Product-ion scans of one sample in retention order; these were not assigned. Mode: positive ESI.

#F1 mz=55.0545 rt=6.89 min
peaks <- data.frame(mz = c(51.023, 53.002, 53.039, 55.054),
  abundance = c(1, 18, 37, 100))

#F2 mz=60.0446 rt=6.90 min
peaks <- data.frame(mz = c(60.045, 60.053, 60.081),
  abundance = c(100, 16, 28))

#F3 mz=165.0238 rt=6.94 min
peaks <- data.frame(mz = c(82.052, 119.018, 119.060, 141.978, 147.055, 165.024),
  abundance = c(3, 100, 2, 9, 32, 71))

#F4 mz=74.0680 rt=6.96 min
peaks <- data.frame(mz = c(54.042, 55.935, 56.050, 56.058, 56.900, 57.034, 59.521, 65.713, 71.029, 74.068),
  abundance = c(6, 4, 13, 100, 3, 9, 7, 3, 7, 27))

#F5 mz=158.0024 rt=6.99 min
peaks <- data.frame(mz = c(58.065, 70.942, 88.952, 90.948, 97.007, 99.044, 106.992, 111.968, 112.076, 125.002, 129.978),
  abundance = c(3, 4, 4, 3, 26, 5, 30, 9, 7, 100, 7))

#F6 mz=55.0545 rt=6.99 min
peaks <- data.frame(mz = c(51.023, 53.002, 53.039, 55.054),
  abundance = c(1, 18, 35, 100))

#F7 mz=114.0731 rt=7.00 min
peaks <- data.frame(mz = c(72.081, 72.937, 73.047, 90.948, 91.057, 108.958),
  abundance = c(3, 100, 4, 65, 16, 17))

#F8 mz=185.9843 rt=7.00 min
peaks <- data.frame(mz = c(61.945, 85.028, 98.060, 114.055, 126.055, 130.067, 159.969, 168.021, 185.985),
  abundance = c(33, 100, 72, 81, 95, 35, 47, 59, 97))

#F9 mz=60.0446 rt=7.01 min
peaks <- data.frame(mz = c(60.045, 60.053, 60.081),
  abundance = c(100, 13, 22))

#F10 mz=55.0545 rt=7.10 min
peaks <- data.frame(mz = c(51.023, 53.003, 53.039, 55.055),
  abundance = c(1, 18, 39, 100))

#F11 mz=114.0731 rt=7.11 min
peaks <- data.frame(mz = c(72.081, 72.937, 73.047, 90.948, 91.057, 108.958),
  abundance = c(3, 100, 4, 65, 17, 16))

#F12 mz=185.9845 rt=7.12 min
peaks <- data.frame(mz = c(85.028, 106.065, 113.964, 114.055, 126.055, 131.974, 140.070),
  abundance = c(57, 38, 31, 84, 100, 29, 68))

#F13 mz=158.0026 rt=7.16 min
peaks <- data.frame(mz = c(78.011, 78.997, 97.007, 99.044, 106.992, 111.968, 112.076, 112.112, 125.002, 129.978, 140.000, 146.069, 158.003),
  abundance = c(6, 4, 24, 3, 26, 7, 7, 4, 100, 6, 20, 2, 8))

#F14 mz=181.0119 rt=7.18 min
peaks <- data.frame(mz = c(87.019, 116.972, 118.041, 121.101, 124.050, 130.025, 138.987, 139.988, 181.015),
  abundance = c(69, 71, 36, 26, 34, 100, 33, 27, 34))

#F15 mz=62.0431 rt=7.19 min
peaks <- data.frame(mz = c(58.673, 58.771, 59.521, 62.043),
  abundance = c(3, 3, 10, 100))

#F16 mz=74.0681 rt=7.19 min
peaks <- data.frame(mz = c(56.050, 56.058, 56.615, 56.745, 57.034, 59.521, 62.648, 68.526, 69.525, 71.029, 71.529, 74.068),
  abundance = c(21, 100, 3, 3, 7, 6, 3, 6, 5, 8, 5, 27))

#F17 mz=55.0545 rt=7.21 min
peaks <- data.frame(mz = c(51.023, 53.002, 53.039, 55.054),
  abundance = c(2, 18, 37, 100))

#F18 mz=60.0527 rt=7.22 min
peaks <- data.frame(mz = c(60.045, 60.081),
  abundance = c(100, 16))

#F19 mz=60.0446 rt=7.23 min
peaks <- data.frame(mz = c(60.045, 60.053, 60.081),
  abundance = c(100, 13, 16))

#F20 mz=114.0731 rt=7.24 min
peaks <- data.frame(mz = c(68.049, 72.081, 72.937, 73.047, 86.071, 90.948, 91.057, 108.958),
  abundance = c(9, 3, 100, 5, 2, 65, 20, 16))

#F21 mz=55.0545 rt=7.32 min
peaks <- data.frame(mz = c(51.023, 53.002, 53.039, 55.055),
  abundance = c(1, 16, 37, 100))

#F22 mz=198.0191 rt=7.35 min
peaks <- data.frame(mz = c(137.987, 180.009, 198.019),
  abundance = c(100, 15, 45))

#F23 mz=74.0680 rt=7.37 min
peaks <- data.frame(mz = c(54.042, 54.487, 55.861, 56.050, 56.058, 57.034, 59.199, 59.521, 68.527, 71.029, 74.068),
  abundance = c(4, 3, 3, 18, 100, 8, 3, 8, 4, 4, 21))

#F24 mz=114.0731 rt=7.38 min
peaks <- data.frame(mz = c(68.049, 72.081, 72.937, 73.047, 86.071, 90.948, 91.057, 108.958),
  abundance = c(2, 3, 100, 5, 2, 64, 18, 17))

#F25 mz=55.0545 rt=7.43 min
peaks <- data.frame(mz = c(51.023, 53.002, 53.039, 55.054),
  abundance = c(2, 19, 37, 100))

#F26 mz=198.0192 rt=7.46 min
peaks <- data.frame(mz = c(137.987, 180.009, 198.019),
  abundance = c(100, 15, 46))

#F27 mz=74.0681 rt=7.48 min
peaks <- data.frame(mz = c(54.042, 56.050, 56.058, 57.034, 59.521, 60.520, 68.527, 69.525, 71.029, 71.342, 71.530, 74.068),
  abundance = c(3, 14, 100, 7, 9, 5, 6, 3, 5, 4, 4, 25))

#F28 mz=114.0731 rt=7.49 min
peaks <- data.frame(mz = c(72.081, 72.937, 73.047, 90.948, 91.057, 108.958),
  abundance = c(3, 100, 4, 64, 18, 17))

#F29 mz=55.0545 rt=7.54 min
peaks <- data.frame(mz = c(51.023, 53.003, 53.039, 55.055),
  abundance = c(1, 18, 35, 100))

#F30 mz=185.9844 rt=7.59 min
peaks <- data.frame(mz = c(84.044, 85.028, 113.963, 114.055, 126.055, 140.070, 141.009, 167.917),
  abundance = c(31, 61, 49, 55, 100, 26, 42, 26))

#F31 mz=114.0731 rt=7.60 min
peaks <- data.frame(mz = c(72.081, 72.937, 73.047, 86.071, 90.948, 91.057, 108.958),
  abundance = c(3, 100, 4, 2, 65, 20, 17))

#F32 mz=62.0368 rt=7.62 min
peaks <- data.frame(mz = c(59.521, 62.037),
  abundance = c(18, 100))

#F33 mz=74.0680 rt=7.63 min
peaks <- data.frame(mz = c(56.050, 56.058, 57.034, 58.464, 59.521, 60.520, 68.526, 71.029, 74.068),
  abundance = c(21, 100, 10, 3, 3, 4, 8, 5, 22))

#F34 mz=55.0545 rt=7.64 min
peaks <- data.frame(mz = c(51.023, 53.003, 53.039, 55.054),
  abundance = c(2, 16, 38, 100))

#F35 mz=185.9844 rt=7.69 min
peaks <- data.frame(mz = c(53.001, 85.028, 88.052, 113.964, 114.055, 126.055, 144.065, 149.967, 163.003),
  abundance = c(26, 71, 31, 39, 100, 83, 48, 39, 46))

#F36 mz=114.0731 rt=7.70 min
peaks <- data.frame(mz = c(72.081, 72.937, 73.047, 86.071, 90.948, 91.057, 108.958),
  abundance = c(2, 100, 6, 2, 65, 21, 17))

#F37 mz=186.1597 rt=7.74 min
peaks <- data.frame(mz = c(60.044, 64.035, 85.028, 113.964, 114.055, 126.055, 126.091, 131.975, 140.071, 163.054),
  abundance = c(25, 29, 55, 37, 51, 100, 37, 35, 42, 58))

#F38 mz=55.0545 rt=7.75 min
peaks <- data.frame(mz = c(51.023, 52.027, 53.002, 53.039, 55.054),
  abundance = c(2, 1, 19, 36, 100))

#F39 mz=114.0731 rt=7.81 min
peaks <- data.frame(mz = c(72.081, 72.937, 73.047, 90.948, 91.057, 108.958),
  abundance = c(4, 100, 6, 64, 22, 16))

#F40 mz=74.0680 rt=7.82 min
peaks <- data.frame(mz = c(54.042, 56.050, 56.058, 57.034, 59.521, 68.526, 71.029, 74.068),
  abundance = c(4, 17, 100, 7, 11, 7, 6, 27))

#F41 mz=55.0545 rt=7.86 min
peaks <- data.frame(mz = c(53.003, 53.039, 55.055),
  abundance = c(18, 40, 100))

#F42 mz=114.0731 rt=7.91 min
peaks <- data.frame(mz = c(72.081, 72.937, 73.047, 73.065, 86.071, 90.948, 91.057, 108.958),
  abundance = c(3, 100, 6, 2, 2, 68, 25, 17))

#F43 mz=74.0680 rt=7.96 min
peaks <- data.frame(mz = c(54.042, 56.050, 56.058, 57.034, 59.521, 60.711, 68.526, 71.029, 71.651, 72.028, 74.068),
  abundance = c(3, 21, 100, 8, 15, 3, 8, 7, 3, 5, 35))

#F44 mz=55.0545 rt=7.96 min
peaks <- data.frame(mz = c(51.023, 53.003, 53.039, 55.055),
  abundance = c(1, 18, 40, 100))

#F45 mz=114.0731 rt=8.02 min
peaks <- data.frame(mz = c(72.081, 72.937, 73.047, 86.071, 90.948, 91.057, 108.958),
  abundance = c(3, 100, 7, 3, 67, 28, 15))

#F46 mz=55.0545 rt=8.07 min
peaks <- data.frame(mz = c(51.023, 53.003, 53.039, 55.055),
  abundance = c(1, 18, 36, 100))

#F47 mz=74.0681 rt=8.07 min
peaks <- data.frame(mz = c(53.948, 54.042, 56.050, 56.058, 56.083, 57.034, 59.521, 60.022, 66.249, 68.526, 71.029, 72.028, 74.068),
  abundance = c(3, 3, 16, 100, 3, 8, 16, 4, 4, 8, 12, 4, 27))

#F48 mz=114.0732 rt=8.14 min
peaks <- data.frame(mz = c(72.081, 72.937, 73.047, 86.071, 90.948, 91.057, 108.958),
  abundance = c(4, 100, 8, 3, 69, 34, 16))

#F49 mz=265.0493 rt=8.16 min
peaks <- data.frame(mz = c(154.073, 177.023, 183.072, 187.208, 189.043, 190.027, 200.031, 203.031, 203.053, 212.071, 218.041, 221.041, 235.051, 247.040, 265.049),
  abundance = c(2, 11, 3, 2, 10, 11, 6, 4, 3, 6, 42, 100, 7, 5, 36))

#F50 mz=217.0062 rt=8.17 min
peaks <- data.frame(mz = c(73.063, 87.081, 98.949, 121.063, 125.943, 130.095, 134.048, 136.045, 171.014, 197.952),
  abundance = c(71, 6, 5, 14, 6, 6, 16, 15, 100, 6))

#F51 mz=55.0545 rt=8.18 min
peaks <- data.frame(mz = c(51.023, 53.002, 53.039, 55.054),
  abundance = c(3, 18, 36, 100))

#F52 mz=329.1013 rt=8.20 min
peaks <- data.frame(mz = c(72.081, 83.975, 176.059, 184.028, 194.069, 202.038, 220.049, 238.059, 255.101, 262.096, 273.112, 301.107, 319.114, 329.101),
  abundance = c(3, 2, 7, 6, 3, 48, 100, 7, 9, 3, 11, 5, 3, 25))

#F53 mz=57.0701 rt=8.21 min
peaks <- data.frame(mz = c(53.002, 55.054),
  abundance = c(100, 20))

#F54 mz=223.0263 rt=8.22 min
peaks <- data.frame(mz = c(120.081, 149.060, 166.086, 177.102, 180.021, 206.000, 223.026),
  abundance = c(76, 2, 100, 35, 2, 6, 75))

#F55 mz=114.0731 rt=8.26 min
peaks <- data.frame(mz = c(72.081, 72.937, 73.047, 86.071, 90.948, 91.057, 108.958),
  abundance = c(4, 100, 8, 3, 68, 38, 18))

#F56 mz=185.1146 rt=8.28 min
peaks <- data.frame(mz = c(125.107, 126.091, 185.115),
  abundance = c(6, 20, 100))

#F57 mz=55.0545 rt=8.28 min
peaks <- data.frame(mz = c(51.023, 53.002, 53.039, 55.055),
  abundance = c(2, 16, 38, 100))

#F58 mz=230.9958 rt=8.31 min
peaks <- data.frame(mz = c(84.044, 137.987, 171.055, 180.009, 188.082, 190.045, 214.061, 230.996),
  abundance = c(3, 100, 7, 26, 3, 3, 14, 18))

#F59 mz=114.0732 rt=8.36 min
peaks <- data.frame(mz = c(72.081, 72.937, 73.047, 86.071, 90.948, 91.057, 108.958),
  abundance = c(4, 100, 9, 4, 66, 41, 18))

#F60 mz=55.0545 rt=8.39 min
peaks <- data.frame(mz = c(51.023, 52.019, 53.002, 53.039, 55.054),
  abundance = c(1, 1, 20, 37, 100))

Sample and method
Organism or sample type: Homo sapiens
Preparation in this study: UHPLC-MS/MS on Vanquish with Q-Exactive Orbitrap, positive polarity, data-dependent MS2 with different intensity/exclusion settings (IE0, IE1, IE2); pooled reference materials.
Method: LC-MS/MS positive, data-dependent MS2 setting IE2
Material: serum (reference material SRM 971)
Project: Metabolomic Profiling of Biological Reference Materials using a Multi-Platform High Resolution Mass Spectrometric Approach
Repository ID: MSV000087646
